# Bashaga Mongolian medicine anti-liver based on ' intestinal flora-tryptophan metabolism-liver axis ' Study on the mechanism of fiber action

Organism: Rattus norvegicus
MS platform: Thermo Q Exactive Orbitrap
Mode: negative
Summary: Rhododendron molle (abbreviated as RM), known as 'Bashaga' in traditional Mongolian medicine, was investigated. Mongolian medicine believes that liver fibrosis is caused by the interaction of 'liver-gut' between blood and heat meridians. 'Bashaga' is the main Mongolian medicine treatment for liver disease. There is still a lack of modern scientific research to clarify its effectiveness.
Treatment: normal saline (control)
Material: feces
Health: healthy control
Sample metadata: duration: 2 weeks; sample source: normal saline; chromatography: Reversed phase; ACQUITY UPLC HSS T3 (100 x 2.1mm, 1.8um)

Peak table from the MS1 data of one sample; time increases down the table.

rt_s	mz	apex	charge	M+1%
127	458.0615	5.5e4	-	-
127	261.9419	5.4e4	-	-
127	230.9711	5.2e4	-	-
127	125.0233	5.1e4	-	-
127	278.1247	5.1e4	-	-
127	267.0182	4.9e4	-	-
127	361.1259	4.6e4	-	-
127	333.1308	4.6e4	-	-
127	285.9425	4.1e4	-	-
127	589.1629	4.1e4	-	-
127	176.9855	3.9e4	-	-
127	289.1045	3.6e4	-	-
127	171.0768	3.6e4	-	-
127	371.1200	3.6e4	-	-
127	517.1778	3.6e4	-	-
127	325.1143	3.5e4	-	-
127	303.1198	3.4e4	-	-
127	289.9369	3.3e4	-	-
127	621.1881	3.3e4	-	-
127	369.1044	3.2e4	-	-
127	166.9954	3.1e4	-	-
127	223.0822	2.8e4	-	-
127	159.0290	2.7e4	-	-
127	344.8648	2.5e4	-	-
127	260.1142	2.4e4	-	-
129	245.0778	4.9e5	-	-
129	149.0446	4.7e5	-	-
129	549.1677	4.0e5	1	20
129	566.1576	3.7e5	1	22
129	503.1622	3.5e5	1	20
129	299.9581	2.9e5	-	-
129	288.1203	2.6e5	1	14
129	305.1356	2.0e5	-	-
129	233.9722	2.0e5	-	-
129	341.1091	1.7e5	-	-
129	228.0987	1.6e5	-	-
129	262.1297	1.6e5	-	-
129	150.0412	1.5e5	-	-
129	153.0297	1.5e5	-	-
129	198.0879	1.4e5	-	-
129	305.0814	1.3e5	-	-
129	309.0401	1.2e5	-	-
129	621.0976	1.1e5	1	29
129	827.2676	1.0e5	1	41
129	291.0839	1.0e5	-	-
129	413.1304	9.8e4	-	-
129	222.9915	9.7e4	-	-
129	174.0764	9.6e4	-	-
129	603.1780	9.3e4	-	-
129	385.0381	9.0e4	-	-
129	172.0972	8.5e4	-	-
129	357.0501	8.2e4	-	-
129	473.1514	7.5e4	-	-
129	721.2045	7.5e4	1	36
129	251.0773	7.2e4	-	-
129	244.1189	6.3e4	-	-
129	185.0449	6.3e4	-	-
129	218.1030	5.8e4	-	-
129	528.1937	5.6e4	-	-
129	201.0876	5.4e4	-	-
129	211.0278	5.4e4	-	-
129	351.1158	5.3e4	-	-
129	319.1150	5.3e4	-	-
129	989.3189	5.0e4	-	-
129	263.0345	4.8e4	-	-
129	890.2629	4.6e4	-	-
129	246.0618	4.6e4	-	-
129	318.1307	4.6e4	-	-
129	593.1573	4.3e4	-	-
129	229.9521	4.2e4	-	-
129	239.0229	3.8e4	-	-
129	158.0814	3.7e4	-	-
129	249.0616	3.5e4	-	-
129	601.1291	3.3e4	-	-
129	266.0343	3.3e4	-	-
129	172.9537	3.1e4	-	-
129	264.0185	3.0e4	-	-
129	171.0290	2.8e4	-	-
129	542.0219	2.3e4	-	-
129	220.0283	2.1e4	-	-
129	405.0361	1.9e4	-	-
131	171.9461	2.1e5	-	-
131	591.1779	1.4e5	-	-
131	188.9486	8.1e4	-	-
131	320.0447	6.1e4	-	-
131	615.1778	5.4e4	-	-
131	346.0557	4.1e4	-	-
131	377.1567	2.6e4	-	-
133	275.1251	3.7e5	1	10
133	280.1039	1.9e5	-	-
133	205.0283	9.4e4	-	-
133	206.0124	8.0e4	-	-
133	296.0889	4.7e4	-	-
133	274.1199	3.3e4	-	-
133	663.1076	2.7e4	-	-
135	137.0346	4.7e5	-	-
135	221.9497	3.5e5	-	-
135	148.0428	2.5e5	-	-
135	273.9663	1.9e5	-	-
135	293.9744	1.6e5	-	-
135	240.9238	1.3e5	-	-
135	250.9527	1.1e5	-	-
135	334.0352	1.0e5	-	-
135	312.9528	7.2e4	-	-
135	310.9646	6.9e4	-	-
135	185.0561	6.0e4	-	-
135	236.9607	5.7e4	-	-
135	292.9666	5.4e4	-	-
135	233.9527	5.1e4	-	-
135	299.9264	4.6e4	-	-
135	274.9867	4.4e4	-	-
135	242.9209	4.3e4	-	-
135	114.0184	2.6e4	-	-
135	309.9563	2.2e4	-	-
138	175.0604	3.2e5	-	-
138	272.0890	1.6e5	-	-
138	282.8664	1.4e5	-	-
138	284.8635	1.3e5	-	-
138	284.9578	8.5e4	-	-
138	267.9552	7.5e4	-	-
138	303.9359	6.5e4	-	-
138	292.8955	5.0e4	-	-
138	217.8605	4.8e4	-	-
138	159.8930	4.3e4	-	-
138	284.9455	4.3e4	-	-
138	162.9129	4.3e4	-	-
138	201.1239	3.6e4	-	-
138	223.9650	3.2e4	-	-
138	213.8827	2.9e4	-	-
138	380.1200	2.6e4	-	-
138	154.8679	2.5e4	-	-
138	218.8682	2.2e4	-	-
140	209.9486	1.6e5	-	-
140	225.9263	1.1e5	-	-
140	188.9121	4.6e4	-	-
140	156.8939	3.4e4	-	-
140	172.8627	3.1e4	-	-
140	197.8893	2.8e4	-	-
140	114.0549	2.2e4	-	-
142	252.9163	2.0e5	-	-
142	307.8560	1.9e5	-	-
142	261.8511	1.9e5	-	-
142	224.9210	1.6e5	-	-
142	231.8824	1.4e5	-	-
142	187.9411	1.2e5	-	-
142	146.9225	1.2e5	-	-
142	145.9298	1.2e5	-	-
142	362.8756	7.1e4	-	-
142	163.8965	7.0e4	-	-
142	262.8584	6.7e4	-	-
142	309.8563	6.7e4	-	-
142	225.8970	6.5e4	-	-
142	188.8576	6.5e4	-	-
142	199.8505	6.1e4	-	-
142	163.9128	5.7e4	-	-
142	206.8604	5.7e4	-	-
142	163.9405	5.6e4	-	-
142	148.9179	5.6e4	-	-
142	197.9018	5.4e4	-	-
142	259.8355	5.4e4	-	-
142	119.9064	4.4e4	-	-
142	305.0182	4.3e4	-	-
142	193.8149	4.1e4	-	-
142	263.8662	3.6e4	-	-
142	246.8641	3.6e4	-	-
142	320.8861	3.1e4	-	-
142	174.8631	2.9e4	-	-
142	221.8421	2.8e4	-	-
142	164.8946	2.7e4	-	-
142	201.9057	2.7e4	-	-
142	209.9186	2.7e4	-	-
142	200.8805	2.6e4	-	-
142	341.8363	2.6e4	-	-
142	188.9324	2.4e4	-	-
144	129.0182	2.1e5	-	-
144	352.8539	1.4e5	-	-
144	233.9306	4.9e4	-	-
144	173.8705	4.8e4	-	-
144	205.9354	4.7e4	-	-
146	144.9224	2.9e5	-	-
146	171.9098	2.6e5	-	-
146	100.9324	1.7e5	-	-
148	361.1256	4.6e5	-	-
148	355.1249	4.5e5	-	-
148	326.0916	3.7e5	-	-
148	390.0138	3.7e5	-	-
148	399.1146	2.3e5	-	-
148	168.0658	2.2e5	-	-
148	401.1306	2.2e5	-	-
148	198.0879	1.7e5	-	-
148	236.0233	1.7e5	-	-
148	187.0718	1.7e5	-	-
148	665.2149	1.6e5	-	-
148	711.2200	1.6e5	-	-
148	723.2203	1.6e5	-	-
148	132.9224	1.5e5	-	-
148	295.1037	1.5e5	-	-
148	217.0173	1.4e5	-	-
148	179.0013	1.4e5	-	-
148	473.1518	1.3e5	-	-
